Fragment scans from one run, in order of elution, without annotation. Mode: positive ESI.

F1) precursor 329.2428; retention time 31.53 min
m/z, 相対強度
137.120, 80
149.180, 117
186.205, 83
187.141, 53
189.210, 67
193.158, 54
197.190, 98
203.211, 51
207.200, 55
209.237, 99
219.164, 313
245.304, 142
250.991, 595
253.054, 979
255.261, 73
269.312, 161
271.185, 83
273.156, 57
283.316, 192
284.339, 71
297.311, 75
311.287, 1000

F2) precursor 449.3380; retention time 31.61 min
m/z, 相対強度
123.127, 55
125.079, 43
151.178, 41
162.131, 33
181.218, 67
195.163, 41
249.245, 44
265.318, 49
336.398, 50
351.419, 49
375.388, 77
376.393, 73
389.467, 442
393.738, 35
395.405, 34
404.382, 42
405.424, 34
408.299, 167
430.858, 81
431.502, 1000
432.502, 121
433.251, 61

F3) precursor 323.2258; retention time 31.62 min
m/z, 相対強度
95.085, 11
109.101, 12
123.117, 8
323.226, 1000

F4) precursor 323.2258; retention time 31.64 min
m/z, 相対強度
83.020, 41
95.078, 67
97.095, 82
109.082, 87
111.113, 88
123.014, 49
125.073, 60
137.086, 62
151.140, 55
219.239, 48
225.075, 99
235.168, 66
239.237, 49
253.267, 52
263.176, 67
265.223, 130
267.196, 106
277.246, 73
281.313, 52
287.156, 83
305.217, 1000
306.267, 67

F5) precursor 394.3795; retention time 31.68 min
m/z, 相対強度
72.086, 41
109.089, 47
150.105, 38
151.108, 118
164.086, 49
250.113, 44
281.231, 224
282.273, 167
291.217, 42
320.345, 56
334.190, 40
335.202, 105
336.319, 254
338.330, 130
349.306, 120
353.367, 116
358.351, 98
359.422, 129
362.439, 51
366.447, 50
376.397, 894
377.310, 1000

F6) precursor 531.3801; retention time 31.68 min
m/z, 相対強度
122.064, 47
131.076, 52
140.105, 113
145.013, 59
164.922, 144
213.032, 149
307.073, 176
307.110, 392
363.167, 938
419.198, 1000
419.973, 60
475.262, 98
480.470, 68

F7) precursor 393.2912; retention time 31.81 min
m/z, 相対強度
113.030, 303
114.033, 203
115.018, 59
123.072, 43
148.937, 848
149.937, 675
150.936, 527
165.021, 52
167.043, 163
168.015, 189
169.032, 120
261.061, 68
262.114, 156
263.112, 158
279.165, 195
280.150, 616
281.222, 1000
351.362, 60
352.239, 57
357.393, 60
375.296, 379
376.290, 396

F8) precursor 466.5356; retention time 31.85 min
m/z, 相対強度
151.075, 41
180.986, 42
182.021, 39
182.984, 59
329.287, 38
341.267, 118
380.962, 39
391.380, 53
393.450, 43
403.369, 35
406.246, 192
407.269, 459
408.306, 98
409.230, 47
421.479, 72
424.662, 62
425.395, 51
430.475, 98
436.503, 45
445.824, 35
448.437, 1000
449.425, 274

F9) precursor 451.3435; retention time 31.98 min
m/z, 相対強度
109.099, 26
137.037, 26
149.089, 30
167.089, 28
183.100, 43
195.115, 27
199.163, 27
223.203, 34
339.257, 48
377.458, 62
378.411, 64
391.382, 148
392.385, 116
393.397, 96
395.336, 45
405.365, 37
406.303, 61
410.344, 97
415.510, 122
421.728, 38
433.449, 1000
434.477, 72

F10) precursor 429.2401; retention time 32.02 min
m/z, 相対強度
187.118, 62
189.166, 54
209.110, 123
251.291, 70
302.276, 56
312.388, 113
319.037, 451
341.053, 303
359.283, 204
369.409, 146
370.386, 66
371.243, 298
373.382, 92
383.720, 140
388.196, 1000
397.313, 129
402.202, 63
404.456, 60
410.493, 229
411.406, 996
412.266, 148
420.827, 64

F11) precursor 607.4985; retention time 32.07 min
m/z, 相対強度
216.997, 27
323.218, 1000
323.959, 12
341.295, 114
413.291, 162
551.401, 79
589.425, 23
590.676, 12

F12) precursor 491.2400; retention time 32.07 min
m/z, 相対強度
95.085, 18
109.102, 21
164.922, 14
206.977, 16
207.977, 35
208.983, 48
222.979, 23
223.978, 115
224.979, 1000
279.844, 14
375.323, 19
377.388, 11
400.250, 13
431.725, 13
460.464, 29
480.172, 12
487.209, 109
488.226, 21
489.225, 343
491.240, 582

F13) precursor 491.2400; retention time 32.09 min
m/z, 相対強度
190.973, 44
206.974, 95
251.242, 45
273.228, 41
321.352, 46
371.349, 55
375.362, 126
392.351, 89
400.850, 48
403.427, 55
406.754, 46
428.446, 42
433.407, 207
435.149, 65
445.500, 42
446.493, 67
456.539, 50
459.807, 45
463.308, 43
473.437, 1000
474.448, 500
483.029, 85

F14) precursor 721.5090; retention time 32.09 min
m/z, 相対強度
107.967, 46
137.971, 18
168.902, 19
184.074, 1000
185.077, 96
239.837, 19
277.901, 20
291.738, 22
318.190, 24
329.243, 328
330.246, 157
368.232, 21
405.718, 20
440.508, 22
573.611, 18

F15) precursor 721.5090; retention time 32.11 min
m/z, 相対強度
183.988, 440
185.003, 82
329.279, 101
330.313, 89
413.382, 296
414.288, 339
415.284, 355
437.278, 92
513.419, 60
533.459, 72
589.584, 99
597.559, 197
606.724, 50
623.698, 85
635.590, 302
636.631, 1000
637.434, 47
661.487, 119
663.673, 176
675.725, 55
703.680, 156
704.701, 96

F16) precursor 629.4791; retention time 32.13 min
m/z, 相対強度
345.716, 165
347.299, 98
355.412, 107
356.427, 201
413.392, 237
419.863, 291
426.258, 94
454.486, 580
455.447, 95
482.520, 117
509.258, 112
518.577, 107
530.526, 566
533.404, 113
555.603, 179
566.635, 150
571.466, 155
573.408, 204
583.944, 114
593.232, 135
611.222, 1000
612.468, 989

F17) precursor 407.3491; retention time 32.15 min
m/z, 相対強度
97.031, 21
111.056, 57
123.026, 39
137.018, 22
165.036, 30
179.113, 21
182.940, 26
227.151, 19
239.075, 36
249.037, 21
277.105, 43
283.287, 21
295.157, 290
346.329, 1000
347.220, 159
348.271, 46
349.298, 68
351.227, 55
365.306, 30
388.390, 49
389.358, 420
390.292, 46

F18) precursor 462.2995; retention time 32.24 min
m/z, 相対強度
91.965, 12
120.982, 73
121.978, 23
137.001, 292
138.993, 124
148.988, 23
162.009, 957
163.004, 307
178.028, 1000
179.035, 563
179.995, 29
183.063, 11
251.749, 12
363.850, 12
389.429, 10
432.178, 11
462.293, 16

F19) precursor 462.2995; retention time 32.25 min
m/z, 相対強度
120.977, 42
136.931, 217
161.862, 352
162.928, 31
177.955, 1000
178.945, 193
223.215, 18
283.337, 20
319.236, 100
325.316, 18
329.344, 51
375.185, 37
387.441, 20
402.395, 85
404.385, 33
405.399, 74
406.495, 21
417.278, 71
443.432, 34
445.256, 670
446.354, 52
453.794, 48

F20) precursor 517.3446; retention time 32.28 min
m/z, 相対強度
92.966, 24
144.125, 20
150.980, 24
239.257, 26
293.075, 23
301.985, 22
331.146, 148
338.264, 21
387.208, 1000
405.219, 269
417.258, 22
428.789, 26
443.272, 690
461.282, 589
499.338, 35
517.338, 170

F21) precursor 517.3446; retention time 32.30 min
m/z, 相対強度
138.927, 11
205.254, 11
219.061, 14
250.143, 12
261.226, 18
331.177, 15
387.067, 43
405.389, 83
422.287, 11
443.342, 147
454.517, 19
457.323, 18
459.825, 28
461.305, 1000
471.484, 37
481.570, 13
482.456, 20
499.462, 240
500.497, 40
508.686, 18

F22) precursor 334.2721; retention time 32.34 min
m/z, 相対強度
104.110, 149
107.122, 71
109.081, 88
110.081, 193
110.977, 58
136.068, 72
137.037, 137
139.970, 283
180.086, 122
204.035, 143
208.166, 168
215.167, 78
221.184, 91
240.148, 112
271.333, 106
275.281, 128
276.255, 76
291.080, 188
292.185, 100
300.224, 146
316.317, 1000
317.344, 362

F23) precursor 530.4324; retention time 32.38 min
m/z, 相対強度
140.043, 130
218.206, 66
292.293, 898
293.271, 181
413.387, 524
430.307, 30
445.376, 125
453.440, 34
456.471, 165
467.519, 81
471.298, 47
472.418, 73
474.556, 63
475.394, 73
484.445, 37
485.500, 115
486.441, 32
494.562, 45
495.291, 41
512.502, 1000
513.545, 500
516.536, 50

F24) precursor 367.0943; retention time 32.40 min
m/z, 相対強度
109.075, 62
123.036, 61
151.117, 71
157.138, 33
165.187, 61
205.203, 31
213.147, 32
223.283, 38
255.271, 57
279.323, 31
283.283, 125
293.282, 57
307.345, 85
309.118, 464
311.215, 219
325.307, 37
331.360, 192
339.313, 148
340.085, 250
348.343, 54
349.390, 1000
350.396, 54

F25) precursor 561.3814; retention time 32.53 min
m/z, 相対強度
128.869, 73
237.243, 88
258.183, 80
361.438, 171
424.514, 84
439.522, 85
462.297, 75
473.539, 121
477.302, 159
479.348, 82
498.537, 131
501.434, 731
503.463, 288
505.585, 87
515.732, 116
516.559, 154
517.380, 88
519.279, 145
525.594, 72
530.944, 88
543.376, 1000
544.502, 348

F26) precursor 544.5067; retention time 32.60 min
m/z, 相対強度
140.123, 44
154.062, 130
293.194, 36
319.353, 26
405.405, 654
406.443, 41
413.378, 173
432.348, 1000
433.472, 157
439.414, 143
471.417, 37
484.302, 60
485.513, 33
488.329, 59
489.461, 196
497.411, 38
508.719, 38
509.523, 30
514.552, 31
526.510, 190
527.441, 244
535.474, 32

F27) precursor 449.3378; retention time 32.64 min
m/z, 相対強度
181.216, 31
193.230, 44
335.394, 50
351.402, 38
375.400, 211
376.342, 54
389.378, 283
390.764, 63
391.421, 131
392.365, 39
393.257, 92
402.446, 46
404.412, 29
413.493, 95
417.353, 50
430.454, 73
431.406, 1000
432.358, 111
433.217, 94
437.802, 31
440.378, 37
441.093, 47

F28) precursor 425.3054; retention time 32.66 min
m/z, 相対強度
151.156, 22
219.040, 52
245.236, 33
267.205, 66
271.263, 30
285.255, 44
301.321, 47
313.227, 115
323.255, 87
325.299, 34
341.271, 358
351.360, 29
365.243, 35
367.371, 40
369.259, 1000
370.241, 33
383.260, 34
389.331, 27
397.385, 35
406.387, 35
407.409, 255
408.377, 92

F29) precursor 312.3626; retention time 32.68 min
m/z, 相対強度
83.098, 36
95.076, 94
97.096, 43
103.008, 38
111.023, 38
139.040, 62
186.223, 45
201.129, 130
214.229, 107
226.911, 74
228.188, 66
238.246, 52
246.279, 44
249.180, 55
253.111, 126
256.261, 53
257.175, 277
257.966, 41
264.315, 41
271.154, 67
294.237, 1000
295.232, 284

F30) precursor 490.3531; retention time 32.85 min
m/z, 相対強度
151.082, 74
207.147, 22
219.056, 13
298.218, 12
329.232, 149
362.332, 14
371.337, 16
373.312, 19
405.254, 26
420.305, 15
430.336, 25
431.468, 10
432.469, 30
433.233, 11
434.367, 23
437.464, 25
454.468, 27
455.448, 125
458.747, 15
472.539, 192
473.376, 1000
481.444, 23

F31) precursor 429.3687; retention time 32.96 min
m/z, 相対強度
165.139, 126
179.154, 158
203.162, 111
209.138, 124
227.148, 113
297.231, 175
310.226, 107
311.331, 235
315.345, 151
318.933, 826
326.105, 164
341.096, 931
342.100, 263
345.169, 152
359.088, 295
371.150, 398
373.333, 204
388.130, 130
394.443, 149
401.384, 242
411.402, 1000
412.417, 468

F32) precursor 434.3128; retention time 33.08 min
m/z, 相対強度
98.984, 1000
157.807, 171
158.912, 178
184.846, 242
213.027, 209
229.876, 275
359.006, 197
376.261, 490
382.870, 223
427.786, 207
432.048, 223
434.309, 855

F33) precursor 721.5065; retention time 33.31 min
m/z, 相対強度
184.058, 1000
222.204, 143
307.186, 163
360.279, 171
387.970, 133
535.318, 123
597.498, 288
598.445, 119
604.797, 118
606.724, 430
611.520, 129
619.590, 139
645.599, 133
650.277, 138
660.395, 223
663.468, 182
664.725, 173
675.490, 160
679.619, 139
686.677, 127
703.689, 540
704.622, 198

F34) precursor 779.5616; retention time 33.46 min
m/z, 相対強度
233.076, 234
413.442, 215
515.091, 212
557.539, 262
564.661, 349
597.705, 187
638.669, 223
649.828, 206
654.853, 351
655.769, 1000
656.740, 151
659.443, 243
681.853, 210
694.377, 184
719.616, 192
720.625, 439
721.741, 851
743.939, 320
747.756, 152
759.200, 372
761.758, 527
770.543, 198

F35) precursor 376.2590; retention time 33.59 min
m/z, 相対強度
93.052, 121
109.061, 93
122.991, 110
137.084, 103
152.178, 174
189.194, 129
203.780, 83
209.096, 116
228.048, 95
255.177, 101
293.224, 327
294.350, 82
302.270, 93
316.337, 121
317.231, 183
318.215, 149
320.297, 184
330.232, 152
344.390, 145
354.264, 142
358.413, 889
359.313, 1000

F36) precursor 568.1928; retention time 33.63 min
m/z, 相対強度
241.195, 79
371.240, 86
422.250, 69
435.470, 132
439.220, 95
448.470, 89
465.294, 115
493.487, 72
494.584, 70
497.923, 75
507.660, 349
508.692, 105
510.425, 179
511.439, 74
512.416, 343
519.143, 330
523.526, 208
532.608, 180
533.522, 136
549.604, 299
550.587, 394
551.576, 1000

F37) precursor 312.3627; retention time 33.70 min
m/z, 相対強度
113.089, 80
117.070, 64
121.010, 106
123.133, 96
124.095, 100
128.913, 210
135.044, 224
136.029, 104
164.194, 73
168.197, 93
183.080, 88
227.174, 115
234.255, 188
237.241, 61
238.222, 161
248.927, 62
250.217, 80
252.244, 458
261.843, 83
270.289, 367
280.317, 349
294.318, 1000

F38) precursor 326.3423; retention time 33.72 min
m/z, 相対強度
109.092, 59
132.121, 66
142.140, 37
168.149, 50
175.027, 113
183.150, 113
200.032, 100
207.262, 39
210.136, 102
212.246, 103
239.198, 56
242.062, 54
251.040, 1000
251.864, 37
266.164, 127
267.098, 52
280.174, 62
281.174, 147
282.164, 80
284.353, 378
308.303, 912
309.321, 418

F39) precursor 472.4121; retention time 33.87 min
m/z, 相対強度
132.949, 130
188.080, 746
248.156, 123
262.177, 95
283.132, 120
293.195, 163
318.169, 90
346.419, 157
357.324, 127
370.964, 111
387.409, 93
389.431, 143
409.398, 126
412.429, 135
416.200, 140
417.281, 902
426.522, 174
427.441, 304
437.280, 210
440.232, 258
454.434, 1000
455.451, 967

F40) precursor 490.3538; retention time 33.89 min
m/z, 相対強度
151.166, 33
195.185, 28
312.326, 21
329.314, 73
365.425, 33
370.441, 31
371.369, 28
378.407, 40
385.234, 30
391.414, 28
395.329, 55
402.242, 28
406.358, 21
431.474, 26
433.498, 30
434.381, 30
444.399, 34
449.458, 28
455.297, 239
472.460, 414
473.392, 1000
474.509, 41

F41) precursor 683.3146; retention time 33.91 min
m/z, 相対強度
169.081, 13
224.961, 27
291.282, 61
309.371, 115
351.424, 63
369.147, 14
382.397, 12
389.412, 15
479.702, 16
494.590, 23
562.711, 22
567.249, 21
570.182, 26
619.786, 14
623.435, 76
638.764, 15
639.685, 16
651.895, 23
657.232, 33
665.592, 224
666.438, 1000
675.770, 20

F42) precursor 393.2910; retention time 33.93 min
m/z, 相対強度
109.058, 65
113.079, 123
114.124, 99
149.019, 273
150.068, 284
151.055, 123
165.153, 73
166.999, 77
168.086, 56
179.180, 74
221.224, 60
253.311, 86
279.308, 69
280.181, 229
281.239, 356
291.290, 77
319.284, 58
323.282, 89
335.371, 233
347.395, 93
375.424, 1000
376.458, 770

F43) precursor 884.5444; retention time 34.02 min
m/z, 相対強度
227.152, 401
385.388, 425
443.334, 615
473.930, 184
603.804, 167
610.296, 242
628.463, 298
716.575, 318
762.104, 272
764.991, 164
766.005, 307
771.675, 202
797.675, 1000
799.789, 334
808.682, 348
810.731, 182
812.788, 264
817.266, 147
825.277, 469
826.680, 288
866.570, 542
867.822, 142

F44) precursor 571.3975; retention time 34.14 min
m/z, 相対強度
203.122, 172
262.210, 50
286.301, 1000
311.234, 119
341.301, 70
409.842, 56
451.376, 52
486.407, 83
493.534, 50
495.300, 80
508.576, 118
511.228, 62
513.527, 153
515.439, 297
527.206, 77
529.361, 75
535.347, 101
537.452, 57
552.731, 167
553.526, 558
554.480, 322
562.975, 305

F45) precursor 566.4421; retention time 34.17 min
m/z, 相対強度
146.984, 126
304.756, 107
434.418, 69
443.970, 62
464.448, 78
468.567, 72
475.694, 143
481.456, 88
482.541, 129
485.666, 73
492.501, 71
502.799, 112
503.598, 96
506.557, 276
507.672, 88
508.582, 267
521.641, 92
530.462, 75
531.692, 283
547.806, 290
548.625, 1000
549.587, 811

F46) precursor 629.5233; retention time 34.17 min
m/z, 相対強度
140.107, 7
363.274, 17
364.283, 8
388.281, 6
431.337, 181
444.347, 9
461.334, 25
475.400, 72
487.400, 24
500.409, 10
517.398, 340
543.462, 70
555.463, 5
556.472, 7
557.478, 9
614.498, 16
629.523, 1000

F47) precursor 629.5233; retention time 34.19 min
m/z, 相対強度
364.348, 38
388.423, 15
431.385, 269
444.416, 10
461.385, 55
475.423, 69
476.563, 17
487.487, 83
517.487, 1000
518.447, 46
543.519, 181
557.670, 18
571.582, 22
573.533, 16
599.624, 17
611.589, 18
612.587, 23
614.583, 21

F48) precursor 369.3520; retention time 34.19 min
m/z, 相対強度
95.085, 379
97.101, 165
109.101, 348
121.101, 147
123.117, 203
133.101, 116
135.117, 310
147.117, 400
148.120, 147
149.132, 137
161.133, 328
162.136, 179
175.148, 169
215.180, 137
216.182, 125
243.211, 131
244.215, 157
259.242, 141
260.245, 147
324.326, 195
352.358, 129
369.355, 1000

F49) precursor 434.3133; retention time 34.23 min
m/z, 相対強度
151.082, 119
164.147, 100
272.765, 114
277.213, 104
290.188, 93
322.136, 116
323.046, 277
338.380, 261
349.098, 89
360.802, 114
371.307, 159
373.361, 183
374.375, 273
375.329, 108
376.416, 225
379.413, 208
388.383, 96
403.115, 144
416.472, 1000
417.399, 397
425.194, 170
425.868, 108

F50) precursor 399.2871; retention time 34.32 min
m/z, 相対強度
99.080, 57
111.044, 58
129.054, 70
147.027, 46
182.062, 45
190.009, 40
199.073, 358
201.126, 44
270.317, 75
277.853, 44
281.108, 42
296.292, 98
338.341, 366
352.350, 50
353.358, 77
365.047, 49
380.365, 60
381.317, 91
392.021, 42
392.196, 49
399.289, 1000

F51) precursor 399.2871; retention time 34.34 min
m/z, 相対強度
111.004, 28
128.987, 103
199.044, 268
239.054, 30
247.238, 78
255.183, 203
269.194, 31
273.145, 149
296.339, 117
297.226, 59
299.145, 1000
310.205, 52
338.342, 229
339.337, 148
343.145, 52
353.368, 162
355.345, 35
363.367, 28
367.250, 37
371.451, 32
381.422, 517
382.416, 54

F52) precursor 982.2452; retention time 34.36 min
m/z, 相対強度
340.116, 175
580.418, 101
607.399, 97
608.325, 1000
624.436, 48
626.376, 595
636.788, 42
802.523, 64
810.847, 58
825.109, 50
839.772, 107
848.361, 96
894.530, 72
897.264, 67
918.881, 55
923.893, 55
924.844, 116
930.608, 43
940.742, 45
946.581, 73
964.612, 140
965.453, 57

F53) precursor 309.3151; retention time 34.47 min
m/z, 相対強度
81.068, 149
83.029, 47
95.089, 100
97.085, 169
109.080, 149
123.125, 126
125.121, 52
137.081, 76
139.072, 35
141.124, 63
151.124, 89
165.143, 87
203.154, 48
207.262, 61
225.209, 88
239.290, 59
249.186, 65
251.294, 86
263.323, 69
267.210, 43
291.270, 1000
292.346, 106

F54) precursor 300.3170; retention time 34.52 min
m/z, 相対強度
84.108, 241
85.091, 497
112.971, 243
136.107, 311
172.101, 378
178.111, 242
199.239, 497
200.225, 351
202.051, 218
214.188, 351
215.260, 536
240.288, 1000
241.203, 193
243.117, 592
254.110, 365
256.274, 355
257.180, 709
258.184, 520
259.202, 273
270.155, 546
281.974, 456
283.202, 438

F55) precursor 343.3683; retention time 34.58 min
m/z, 相対強度
128.030, 95
133.089, 69
149.100, 60
175.045, 58
203.079, 95
205.113, 144
211.057, 65
217.106, 61
231.197, 57
232.149, 83
233.262, 123
240.198, 1000
243.133, 427
253.306, 53
269.209, 259
282.948, 59
285.182, 69
287.204, 93
299.347, 50
308.305, 91
314.105, 108
326.352, 86

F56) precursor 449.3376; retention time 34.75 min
m/z, 相対強度
109.044, 36
123.107, 99
151.126, 41
163.049, 37
167.070, 36
191.132, 38
273.095, 33
337.388, 50
358.398, 47
364.017, 40
375.463, 59
376.389, 96
389.470, 170
393.444, 62
403.450, 40
404.339, 39
405.283, 66
408.021, 59
413.450, 137
431.431, 1000
432.382, 196
440.837, 68

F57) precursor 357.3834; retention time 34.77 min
m/z, 相対強度
114.956, 165
123.164, 69
133.106, 43
181.045, 210
191.167, 62
201.227, 59
201.918, 67
203.232, 454
211.103, 69
228.148, 153
233.189, 41
240.874, 50
245.171, 221
255.091, 36
287.228, 75
293.284, 47
298.288, 52
302.356, 53
310.915, 211
315.323, 159
323.290, 80
339.334, 1000

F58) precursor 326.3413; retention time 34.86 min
m/z, 相対強度
83.068, 66
137.138, 82
140.100, 113
186.036, 56
194.093, 56
196.086, 110
225.258, 53
231.250, 84
239.231, 109
242.245, 105
251.014, 730
254.186, 155
266.198, 149
268.158, 141
284.327, 637
285.306, 160
290.348, 95
293.326, 109
298.270, 301
308.289, 1000
309.294, 265
310.335, 284

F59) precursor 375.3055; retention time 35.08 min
m/z, 相対強度
95.085, 26
109.102, 26
128.953, 48
163.128, 23
207.117, 1000
258.276, 24
263.180, 333
270.245, 34
302.184, 41
317.228, 20
319.241, 102
360.281, 104

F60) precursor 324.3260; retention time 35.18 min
m/z, 相対強度
127.111, 72
139.144, 100
167.172, 136
170.134, 109
179.165, 84
180.021, 101
184.207, 115
212.170, 125
228.177, 101
242.263, 147
250.262, 87
254.275, 307
261.307, 422
264.162, 141
267.172, 70
279.230, 385
280.933, 133
288.261, 78
289.153, 132
294.098, 86
306.304, 689
307.320, 1000

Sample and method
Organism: Homo sapiens
Mass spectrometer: LTQ Orbitrap Velos
Preparation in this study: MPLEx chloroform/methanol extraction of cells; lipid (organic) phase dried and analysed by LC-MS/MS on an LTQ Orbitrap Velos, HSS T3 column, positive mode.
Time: 0 h
Method: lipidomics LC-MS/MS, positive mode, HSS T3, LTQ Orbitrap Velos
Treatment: icMERS-CoV infection
Material: primary lung fibroblasts
Dataset: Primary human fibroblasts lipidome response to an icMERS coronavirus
